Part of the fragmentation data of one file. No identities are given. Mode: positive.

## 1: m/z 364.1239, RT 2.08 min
364.1237=1000

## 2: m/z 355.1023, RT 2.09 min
355.1024=1000

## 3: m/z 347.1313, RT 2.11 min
347.1313=1000

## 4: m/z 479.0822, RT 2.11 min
479.0823=1000

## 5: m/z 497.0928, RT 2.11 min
497.0929=1000

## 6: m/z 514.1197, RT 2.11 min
514.1195=1000

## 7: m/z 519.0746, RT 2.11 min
519.0745=1000

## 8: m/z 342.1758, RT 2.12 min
338.1812=16
342.1757=1000

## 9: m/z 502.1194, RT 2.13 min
502.1194=1000

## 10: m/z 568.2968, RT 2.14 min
568.2970=1000

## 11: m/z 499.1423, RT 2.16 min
499.1425=1000

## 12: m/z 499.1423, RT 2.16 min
85.9821=31
191.0938=35
363.1060=32
499.1425=1000

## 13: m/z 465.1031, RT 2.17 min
465.1032=1000

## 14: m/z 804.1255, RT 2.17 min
804.1257=1000

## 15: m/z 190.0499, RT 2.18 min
190.0499=1000

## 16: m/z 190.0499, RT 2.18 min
96.8366=22
162.0549=1000
190.0497=735

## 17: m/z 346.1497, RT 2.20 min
342.1552=8
346.1497=1000

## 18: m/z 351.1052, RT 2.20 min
351.1051=1000

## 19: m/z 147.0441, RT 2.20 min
145.0495=49
147.0441=1000

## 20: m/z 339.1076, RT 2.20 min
339.1076=1000

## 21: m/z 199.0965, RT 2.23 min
198.0974=53
199.0965=1000

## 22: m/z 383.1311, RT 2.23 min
383.1312=1000

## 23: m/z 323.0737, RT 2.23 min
323.0738=1000

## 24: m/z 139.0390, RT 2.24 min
135.0442=26
139.0389=1000

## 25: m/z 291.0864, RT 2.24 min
291.0863=1000

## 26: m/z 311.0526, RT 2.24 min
311.0523=1000

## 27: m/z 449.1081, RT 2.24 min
449.1076=1000

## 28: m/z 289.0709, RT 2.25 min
289.0708=1000

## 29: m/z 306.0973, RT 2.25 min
306.0972=1000

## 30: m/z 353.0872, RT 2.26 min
353.0876=1000

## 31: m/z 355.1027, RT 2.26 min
355.1031=1000

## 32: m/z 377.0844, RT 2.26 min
377.0847=1000

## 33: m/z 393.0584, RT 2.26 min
393.0587=1000

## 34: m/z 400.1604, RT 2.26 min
400.1608=1000

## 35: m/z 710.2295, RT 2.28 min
710.2296=1000

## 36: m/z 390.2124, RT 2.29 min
390.2123=1000

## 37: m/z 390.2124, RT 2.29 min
81.0994=659
101.9383=691
193.0495=1000

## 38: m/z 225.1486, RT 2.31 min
225.1486=1000

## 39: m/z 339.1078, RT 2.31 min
339.1076=1000

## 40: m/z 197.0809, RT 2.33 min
193.0857=44
197.0809=1000

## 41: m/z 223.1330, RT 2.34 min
223.1331=1000

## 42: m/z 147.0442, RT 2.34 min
145.0497=24
147.0442=1000

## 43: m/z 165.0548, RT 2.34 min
163.0600=8
165.0548=1000

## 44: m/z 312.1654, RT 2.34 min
312.1654=1000

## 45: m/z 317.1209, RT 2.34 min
317.1208=1000

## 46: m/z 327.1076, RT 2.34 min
325.1133=49
327.1076=1000

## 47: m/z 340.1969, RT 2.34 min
340.1969=1000

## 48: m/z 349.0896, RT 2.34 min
349.0896=1000

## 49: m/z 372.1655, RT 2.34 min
372.1654=1000

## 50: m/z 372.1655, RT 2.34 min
72.8923=479
147.0443=845
165.0550=1000
194.8471=155
372.1655=177

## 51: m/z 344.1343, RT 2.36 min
344.1344=1000

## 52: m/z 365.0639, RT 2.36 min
365.0637=1000

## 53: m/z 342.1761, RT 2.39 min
338.1805=10
342.1762=1000

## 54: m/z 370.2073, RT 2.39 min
366.2125=44
370.2073=1000

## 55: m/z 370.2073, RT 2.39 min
145.0863=675
177.0546=609
178.0581=1000
370.2075=330

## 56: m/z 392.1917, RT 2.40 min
392.1917=1000

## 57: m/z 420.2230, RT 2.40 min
420.2229=1000

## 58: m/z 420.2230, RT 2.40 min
101.1145=352
151.0751=393
213.1128=1000
371.0526=441

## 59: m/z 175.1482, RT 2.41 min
175.1483=1000

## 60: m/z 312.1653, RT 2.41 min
312.1654=1000

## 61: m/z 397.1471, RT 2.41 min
397.1472=1000

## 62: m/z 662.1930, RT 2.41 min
662.1932=1000

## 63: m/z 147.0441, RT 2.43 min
145.0495=40
147.0441=1000

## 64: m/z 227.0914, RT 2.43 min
227.0914=1000

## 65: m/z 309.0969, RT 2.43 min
309.0968=1000

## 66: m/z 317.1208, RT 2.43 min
317.1207=1000

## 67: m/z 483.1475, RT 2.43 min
483.1473=1000

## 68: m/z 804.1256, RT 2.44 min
804.1257=1000

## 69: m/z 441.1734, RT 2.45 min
441.1733=1000

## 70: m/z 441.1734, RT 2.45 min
73.9168=17
167.1242=19
227.9891=19
441.1733=1000

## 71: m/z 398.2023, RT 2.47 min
398.2024=1000

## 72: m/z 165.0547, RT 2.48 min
163.0602=9
165.0548=1000

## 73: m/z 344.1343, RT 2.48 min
343.1375=10
344.1344=1000

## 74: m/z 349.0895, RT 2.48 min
349.0896=1000

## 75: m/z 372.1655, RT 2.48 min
370.1710=22
372.1655=1000

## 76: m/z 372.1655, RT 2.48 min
84.7893=526
91.2876=515
96.8350=1000
105.1074=484
221.5345=603
372.1667=937

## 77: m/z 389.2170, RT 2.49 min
389.2170=1000

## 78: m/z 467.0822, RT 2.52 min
467.0822=1000

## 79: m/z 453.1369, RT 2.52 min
453.1368=1000

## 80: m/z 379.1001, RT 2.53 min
379.1002=1000

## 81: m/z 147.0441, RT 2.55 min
145.0493=24
147.0441=1000

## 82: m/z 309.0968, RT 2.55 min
309.0968=1000

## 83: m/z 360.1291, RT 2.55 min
360.1292=1000

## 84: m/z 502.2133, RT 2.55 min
502.2133=1000

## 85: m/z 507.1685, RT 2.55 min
507.1685=1000

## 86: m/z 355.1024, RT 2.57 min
355.1026=1000

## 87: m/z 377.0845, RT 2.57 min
377.0845=1000

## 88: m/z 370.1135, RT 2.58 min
370.1135=1000

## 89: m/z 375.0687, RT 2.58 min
375.0687=1000

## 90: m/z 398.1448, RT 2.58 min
398.1446=1000

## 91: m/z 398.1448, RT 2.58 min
51.1046=256
74.1756=434
85.7234=237
91.7267=244
96.8335=429
96.8389=329
104.6267=246
164.2922=288
277.0556=230
398.1432=1000

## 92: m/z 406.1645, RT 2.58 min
406.1646=1000

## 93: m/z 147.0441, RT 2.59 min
145.0497=9
147.0441=1000

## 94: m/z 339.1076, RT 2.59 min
339.1076=1000

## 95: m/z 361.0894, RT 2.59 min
361.0894=1000

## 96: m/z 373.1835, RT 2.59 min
373.1834=1000

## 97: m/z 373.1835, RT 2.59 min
61.9846=18
163.0390=188
164.0425=180
239.1679=19
313.8308=22
373.1838=1000

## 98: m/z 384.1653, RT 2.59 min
384.1653=1000

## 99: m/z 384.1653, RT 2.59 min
60.8727=145
72.6723=341
72.6764=292
96.8336=608
96.8402=267
147.0442=1000
220.4178=149

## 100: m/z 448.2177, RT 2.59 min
448.2176=1000
